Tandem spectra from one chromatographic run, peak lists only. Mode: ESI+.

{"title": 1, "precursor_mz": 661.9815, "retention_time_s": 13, "ions": [[659.9836,100],[622.0255,36],[226.9580,18],[380.8337,14],[528.8442,14],[90.9732,11],[500.8721,11],[551.7845,10],[407.8265,10],[492.8574,10],[158.9592,9],[577.7568,9],[346.8104,8],[398.8998,8],[495.8581,8],[344.9158,7],[413.9149,7],[456.9323,7]]}

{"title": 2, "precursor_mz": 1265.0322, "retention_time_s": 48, "ions": [[644.0100,100],[1165.7251,11],[644.9986,10],[1159.6790,9],[1109.7456,7],[804.6686,7],[644.9461,7],[1173.6604,7],[646.0252,5],[839.6091,5],[1122.5151,5],[1135.6934,4],[1070.7954,4],[1064.6312,4],[1066.8167,4]]}

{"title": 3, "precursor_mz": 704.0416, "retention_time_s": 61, "ions": [[644.0150,100],[645.0137,18],[643.9390,6],[662.0333,5],[313.0239,4],[659.9977,4],[647.8129,4]]}

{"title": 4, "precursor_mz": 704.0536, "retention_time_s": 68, "ions": [[644.0128,100],[645.0099,14],[80.9458,5]]}

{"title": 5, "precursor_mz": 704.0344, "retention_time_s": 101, "ions": [[644.0119,100],[645.0115,13],[643.9288,8],[84.0803,3],[464.9249,3],[80.9486,3]]}

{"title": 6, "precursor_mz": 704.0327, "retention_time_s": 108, "ions": [[644.0142,100],[645.0207,11],[510.8144,3],[268.9117,3],[478.8752,3]]}

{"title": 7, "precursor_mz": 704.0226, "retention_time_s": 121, "ions": [[644.0097,100],[645.0227,13],[545.8500,6],[349.0435,4],[496.7414,4],[558.8350,4],[622.0625,3],[223.9523,3],[571.0041,3],[646.0181,3]]}

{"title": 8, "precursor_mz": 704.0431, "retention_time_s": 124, "ions": [[644.0129,100],[643.9507,13],[645.0143,12],[80.9470,6],[573.8553,4],[536.7984,4],[462.8908,3],[644.5149,3],[596.8336,3]]}

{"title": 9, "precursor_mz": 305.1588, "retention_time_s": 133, "ions": [[305.1596,100],[248.9430,13],[188.9120,11],[257.2289,11],[90.9774,9],[246.9617,9],[294.9592,6],[262.9131,5]]}

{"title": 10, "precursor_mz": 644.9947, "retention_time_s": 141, "ions": [[486.7708,100],[604.6932,95],[436.9785,87],[579.1868,87],[582.0098,87],[231.8587,82],[304.9423,82],[539.8336,80],[547.1285,80],[567.8713,77],[232.9298,64],[409.9362,64],[248.9774,59],[342.2137,56],[370.8770,56],[637.9344,56],[547.7984,54],[602.4687,54]]}

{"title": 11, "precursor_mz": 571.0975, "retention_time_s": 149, "ions": [[301.0745,100],[293.0139,23],[302.0758,11],[294.0179,7],[279.0919,3],[303.0714,3]]}

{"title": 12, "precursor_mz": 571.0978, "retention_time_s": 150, "ions": [[301.0738,100],[302.0771,12],[293.0164,12],[294.0146,5],[186.0333,4],[456.9776,4],[319.0790,4],[304.0816,3],[486.5577,3],[295.0157,3],[478.8861,3]]}

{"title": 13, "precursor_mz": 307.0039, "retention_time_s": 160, "ions": [[307.0053,100],[93.0535,7],[199.1451,7],[177.0797,6],[95.0614,6],[239.0861,6]]}

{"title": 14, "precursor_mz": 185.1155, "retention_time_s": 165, "ions": [[185.1152,100],[181.1273,12],[127.0962,10],[163.1172,7],[146.0304,6],[83.0848,6],[144.9923,5],[163.0023,5]]}

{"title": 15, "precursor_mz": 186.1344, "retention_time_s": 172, "ions": [[163.1151,100],[127.0906,21],[145.1053,19],[181.1320,14],[126.9766,11],[154.0440,10],[77.0005,8],[181.0849,8],[186.1369,6],[143.0901,5],[175.9702,4]]}

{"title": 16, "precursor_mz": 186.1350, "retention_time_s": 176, "ions": [[163.1140,100],[127.0923,32],[186.1325,13],[98.9839,12],[181.1219,12],[99.0616,11],[128.9496,10],[93.0358,10],[164.1179,10],[84.9569,9],[163.0545,8],[158.1274,7],[144.9915,7],[136.9471,6],[163.1690,5]]}

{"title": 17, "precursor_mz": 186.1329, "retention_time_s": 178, "ions": [[163.1158,100],[145.1022,20],[181.1263,12],[127.0916,12],[111.0442,9],[162.0081,9],[164.1152,9],[163.0572,8],[99.0608,8],[83.0821,7],[127.9338,6],[78.0008,6],[144.0871,5],[181.0140,4],[89.0384,4]]}

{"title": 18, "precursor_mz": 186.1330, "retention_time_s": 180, "ions": [[163.1138,100],[181.1270,59],[186.1316,39],[145.1041,35],[127.0935,15],[181.1815,11],[99.0641,11],[135.0851,8],[164.1181,7]]}

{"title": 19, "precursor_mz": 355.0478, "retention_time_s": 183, "ions": [[355.0440,100],[206.9228,12],[248.1083,11],[220.9359,7],[349.0583,6],[285.9925,6],[297.0745,6],[346.9154,6]]}

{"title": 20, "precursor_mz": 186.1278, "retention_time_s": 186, "ions": [[163.1160,100],[145.1029,80],[181.1234,34],[127.0913,18],[75.0251,14],[146.1087,12],[107.0524,12],[115.0611,11],[121.0569,11],[164.1198,9],[93.0346,8],[84.9576,8],[101.9505,7],[89.0399,5],[99.0613,5]]}

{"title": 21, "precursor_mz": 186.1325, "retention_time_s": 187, "ions": [[163.1151,100],[145.1037,46],[186.1299,27],[181.1264,26],[164.1171,16],[163.0051,11],[99.0567,11],[161.9730,10],[89.0406,10],[93.0317,7],[163.9634,5],[127.0954,5],[75.0219,4]]}

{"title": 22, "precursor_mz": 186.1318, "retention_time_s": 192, "ions": [[163.1130,100],[181.1281,62],[145.1049,53],[127.0935,39],[186.1310,19],[83.0837,16],[77.0043,13],[84.9587,13],[164.1207,11],[85.0462,9],[145.9923,9],[100.0638,8],[128.1348,8],[132.9712,7],[75.0230,7],[165.1104,5]]}

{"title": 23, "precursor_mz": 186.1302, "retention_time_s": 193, "ions": [[163.1142,100],[145.1029,21],[127.0901,17],[186.1320,12],[99.1177,9],[164.0962,6],[182.1259,5],[131.9725,4],[181.1261,3]]}

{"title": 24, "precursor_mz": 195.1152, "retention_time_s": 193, "ions": [[195.1145,100],[125.0346,11],[137.0301,7],[139.0569,7],[155.0062,6],[123.0409,6],[135.0459,6],[121.0388,5],[140.0553,4],[153.0732,4]]}

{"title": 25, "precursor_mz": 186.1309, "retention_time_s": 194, "ions": [[163.1152,100],[181.1210,32],[145.1021,30],[146.1120,18],[164.1179,14],[127.0947,10],[129.0902,9],[85.0995,7],[163.0901,7],[89.0374,7],[75.0170,5],[99.0579,5],[84.9583,5]]}

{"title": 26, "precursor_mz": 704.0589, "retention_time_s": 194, "ions": [[644.0098,100],[645.0207,22],[290.8839,17],[494.2199,16],[573.8008,13],[292.8614,11],[636.9705,11],[157.0748,10],[427.0533,9],[456.8753,9],[292.8125,9],[582.7916,9],[454.9717,8],[550.8176,8],[693.2275,8],[355.0976,8],[379.8701,8],[674.9589,8]]}

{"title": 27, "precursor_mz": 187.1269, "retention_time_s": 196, "ions": [[163.1137,100],[145.1044,52],[127.0949,45],[181.1237,32],[75.0229,19],[164.1141,13],[182.1261,12],[128.0898,11],[183.1332,10],[146.1061,10],[89.0432,8],[158.0155,8],[164.0883,8],[97.0973,7],[183.1193,7],[162.8922,5],[130.9709,5],[162.9152,3]]}

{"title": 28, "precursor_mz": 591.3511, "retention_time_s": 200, "ions": [[278.1906,100],[279.1941,26],[233.1334,13],[218.1081,3],[98.0390,3],[193.1024,3]]}

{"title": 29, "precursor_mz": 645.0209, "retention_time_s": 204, "ions": [[645.0282,100],[444.0645,48],[395.9564,37],[411.8750,28],[497.1010,28],[587.8150,28],[602.0317,28],[368.7660,27],[417.9034,27],[623.9976,27],[640.9449,27],[267.0480,26],[468.8500,26],[415.3084,25],[560.7954,25],[462.7564,21],[557.8983,21],[598.8377,21]]}

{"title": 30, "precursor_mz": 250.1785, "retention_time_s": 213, "ions": [[198.9237,100],[179.1114,87],[226.9666,83],[232.0958,70],[155.1087,57],[208.8481,40]]}

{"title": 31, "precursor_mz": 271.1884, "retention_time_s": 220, "ions": [[271.1880,100],[255.1597,14],[200.7864,6],[256.2623,4],[203.1568,3],[224.2012,3],[237.1479,3],[196.1431,3],[195.1325,2]]}

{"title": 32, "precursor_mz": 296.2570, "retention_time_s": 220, "ions": [[296.2549,100],[167.1114,14],[149.1336,11],[149.0927,11]]}

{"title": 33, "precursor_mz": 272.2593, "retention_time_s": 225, "ions": [[254.2508,100],[272.2607,69],[255.2506,26],[256.2599,7],[80.9444,5],[149.0109,5],[246.9499,4],[253.9185,4],[267.9130,3]]}

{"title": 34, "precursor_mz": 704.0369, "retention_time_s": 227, "ions": [[644.0145,100],[645.0093,20],[419.0400,14],[264.7758,11],[631.8698,11],[448.0085,10],[88.1097,9],[142.9445,9],[484.9023,9],[688.3931,8],[278.8985,8],[345.1429,8],[587.7828,8],[208.9248,8],[572.0786,8],[655.0702,7],[140.0679,7],[643.8394,7]]}

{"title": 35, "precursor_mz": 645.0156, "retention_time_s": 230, "ions": [[645.0189,100],[424.7282,86],[627.0187,58],[543.7966,48],[589.9854,42],[642.3563,39],[407.7085,36],[263.1594,35],[596.9884,35],[564.6778,33],[423.0264,32],[374.9760,31],[498.0757,31],[578.0522,31],[528.7845,28],[398.9067,27],[582.9649,26],[288.9057,25]]}

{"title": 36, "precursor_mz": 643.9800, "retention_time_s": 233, "ions": [[83.0180,100],[338.7950,72],[482.8461,63],[622.0369,49],[550.9885,48],[584.0015,48],[641.0422,46],[492.9579,45],[225.0483,42],[232.9303,42],[452.7637,42],[320.9713,40],[452.9829,38],[574.8833,38],[581.7399,38],[393.8177,37],[441.7281,35],[501.0500,35]]}

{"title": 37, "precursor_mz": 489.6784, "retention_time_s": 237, "ions": [[489.6785,100],[342.1176,72],[333.1133,38],[328.1024,13],[268.0971,11],[319.0963,9],[343.1210,8],[314.0868,4],[334.1136,3],[280.0645,3],[370.0942,2]]}

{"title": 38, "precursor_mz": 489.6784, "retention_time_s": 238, "ions": [[489.6790,100],[342.1179,84],[333.1123,35],[268.0971,18],[328.1021,14],[343.1205,9],[319.0951,6],[280.0649,4],[269.0985,4],[298.0739,4],[334.1132,3],[316.0852,3],[240.0688,3]]}

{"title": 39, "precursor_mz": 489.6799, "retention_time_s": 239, "ions": [[489.6810,100],[342.1185,63],[333.1118,49],[268.0995,10],[280.0716,9],[343.1237,8],[334.1212,7],[333.2968,5],[269.0969,4],[477.5627,4],[297.1520,4],[466.1784,3],[398.0867,3],[329.1143,3],[323.0890,3],[205.0387,3],[325.0524,3],[361.0808,3]]}

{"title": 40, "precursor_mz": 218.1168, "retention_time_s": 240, "ions": [[218.1176,100],[199.0529,11],[134.9637,11],[215.0688,11],[204.0621,10],[163.0917,9],[172.1150,8],[123.0420,8],[158.8392,6],[195.0573,5]]}

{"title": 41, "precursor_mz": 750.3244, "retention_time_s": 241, "ions": [[336.1205,100],[337.1229,30],[437.2023,22],[438.1838,9],[439.1926,5],[687.9852,5],[308.8618,4],[325.0190,4],[575.8942,4],[440.1962,3],[196.8633,3],[164.9632,3]]}

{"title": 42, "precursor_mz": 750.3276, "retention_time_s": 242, "ions": [[336.1230,100],[337.1300,41],[437.1915,39],[118.0833,10],[369.1904,9],[438.1914,8],[403.0194,7],[128.0726,7],[655.6851,7],[589.0262,6],[164.9150,6],[596.9924,6],[161.0864,5],[442.7377,5],[663.1501,5],[301.9163,5],[632.2332,5],[601.0056,5]]}

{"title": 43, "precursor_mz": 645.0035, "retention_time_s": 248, "ions": [[437.2023,100],[539.0415,100],[246.8190,91],[498.8767,89],[568.0745,89],[316.1486,83],[332.2220,83],[532.9397,83],[118.9889,80],[336.1366,80],[522.9120,80],[532.0761,80],[625.0113,80],[522.9845,74],[602.1107,74],[341.0341,71],[575.9980,71],[618.9344,71]]}

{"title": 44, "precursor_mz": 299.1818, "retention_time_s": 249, "ions": [[299.1839,100],[265.9549,11],[282.2805,10],[215.0775,9],[209.9593,9],[216.0223,9],[211.0668,9],[214.8496,9],[180.9434,8],[259.1649,5],[297.2385,5]]}

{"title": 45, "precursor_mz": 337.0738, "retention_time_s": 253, "ions": [[249.1823,100],[335.2141,100],[188.0310,93],[221.1398,93],[282.9444,91],[315.1681,69],[279.1992,62],[237.1560,52]]}

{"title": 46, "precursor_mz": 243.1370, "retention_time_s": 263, "ions": [[243.1366,100],[148.0184,7]]}

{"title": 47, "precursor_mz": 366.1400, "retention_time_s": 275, "ions": [[366.1351,100],[322.1044,61],[129.9850,51],[201.9789,46],[210.7766,43],[183.8527,42],[128.9526,39],[191.1104,38],[359.1737,38],[214.9943,33],[244.8454,25],[315.8038,23],[322.3090,23],[364.2505,23]]}

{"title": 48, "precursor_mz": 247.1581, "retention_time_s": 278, "ions": [[221.1514,100],[203.1410,74],[212.1416,54],[124.0869,50],[185.1327,25],[213.1434,16],[194.1369,14],[236.0909,12],[207.9227,10],[80.9450,10],[176.9594,10],[188.1212,9],[215.1449,8],[206.1433,7],[221.1246,7],[196.8283,5]]}

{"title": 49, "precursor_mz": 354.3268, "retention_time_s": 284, "ions": [[331.3035,100],[313.2956,49],[314.2957,23],[332.3035,19],[149.0797,16],[313.1015,14],[75.0236,12],[333.3051,12],[117.0782,11],[147.0784,11],[308.9008,11],[351.3208,11],[145.1037,11],[295.2778,10],[121.0697,10],[288.9251,10],[114.0807,9],[130.0725,9]]}

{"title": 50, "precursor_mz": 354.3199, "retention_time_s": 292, "ions": [[331.3042,100],[354.3206,33],[332.3089,25],[313.2940,23],[113.0766,13],[111.0643,9],[117.0726,8],[99.0616,7],[314.2873,7],[77.0037,6],[334.3528,6],[227.2223,6],[95.0155,5],[255.1196,5],[97.0960,5],[75.0239,5],[127.0920,5],[311.2681,5]]}

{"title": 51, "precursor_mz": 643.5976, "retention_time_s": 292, "ions": [[643.5884,100],[443.0704,31],[80.9456,27],[504.8589,26],[466.7587,24],[219.9067,23],[217.0306,22],[216.9934,21],[421.8232,20],[462.8009,18],[640.3300,17],[365.0304,15]]}

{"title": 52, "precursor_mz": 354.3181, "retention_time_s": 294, "ions": [[331.3027,100],[354.3214,58],[117.0705,21],[295.2828,19],[314.2980,18],[332.3110,15],[313.2956,15],[349.3109,14],[75.0237,13],[77.0034,10],[99.0610,10],[101.0367,7],[352.1588,7],[111.0380,7],[296.3127,7],[164.1230,6],[333.2988,6],[89.0444,5]]}

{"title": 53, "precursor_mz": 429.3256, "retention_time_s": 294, "ions": [[429.3220,100],[193.9926,11],[353.2065,9],[387.1445,8],[82.9433,7],[386.1834,7],[388.1438,7],[139.0688,6],[262.1679,5],[340.0747,5],[311.2932,4],[331.1714,4]]}

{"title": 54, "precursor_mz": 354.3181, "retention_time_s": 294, "ions": [[331.3029,100],[354.3201,52],[313.2966,50],[295.2775,49],[332.3014,36],[131.0894,19],[95.0152,16],[111.0615,16],[277.9043,13],[127.0988,11],[191.1490,11],[143.0888,11],[157.1018,10],[193.1254,10],[349.3183,10],[129.0699,10],[125.1348,10],[135.0822,10]]}

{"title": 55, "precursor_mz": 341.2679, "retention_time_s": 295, "ions": [[341.2698,100],[193.8864,11],[270.9193,9],[244.8348,7],[339.2452,6],[323.2247,5]]}

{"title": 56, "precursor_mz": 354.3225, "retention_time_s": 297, "ions": [[331.2963,100],[313.2989,32],[99.0627,23],[349.3184,23],[285.1960,17],[131.0909,17],[332.3101,16],[75.0244,15],[285.2594,15],[167.0318,14],[161.0995,13],[168.1879,13],[230.1111,12],[113.0751,11],[113.1278,11],[135.0816,11],[314.2963,11],[114.1326,11]]}

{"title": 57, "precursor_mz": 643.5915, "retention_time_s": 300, "ions": [[643.5918,100],[391.3063,65],[171.0132,49],[280.1987,49],[374.3020,49],[249.0533,48],[139.0106,46],[316.8394,44],[346.9580,43],[392.3363,40],[456.1320,39],[160.9783,38],[319.1230,38],[368.7129,38],[562.9106,37],[470.9729,35],[440.7753,33],[476.7729,33]]}

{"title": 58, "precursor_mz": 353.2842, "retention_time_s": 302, "ions": [[331.3056,100],[313.2889,25],[353.2835,19],[349.3057,18],[314.2968,13],[332.3120,13],[295.2841,13],[75.0227,11],[103.0524,10],[99.0599,10],[101.0404,9],[282.2982,7],[112.1200,6],[149.1041,6],[118.0767,6],[147.0824,6],[95.0151,6],[135.0854,6]]}

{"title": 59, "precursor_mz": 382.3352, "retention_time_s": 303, "ions": [[363.3351,100],[80.9480,73],[338.2042,63],[339.8217,59],[194.1288,43],[223.1629,43],[382.3383,41],[188.9173,37]]}

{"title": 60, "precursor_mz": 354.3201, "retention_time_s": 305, "ions": [[331.3025,100],[313.2933,57],[354.3248,32],[113.0761,19],[349.3118,18],[314.2953,16],[131.0869,14],[148.0866,12],[350.3188,12],[332.2796,11],[114.0751,11],[241.1942,10],[162.1342,10],[81.0674,9],[100.1183,9],[295.2792,9],[115.0528,8],[239.2157,8]]}

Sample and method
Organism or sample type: Homo sapiens
Instrument: maXis
This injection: run type: standard
Study: DrugMetabolism
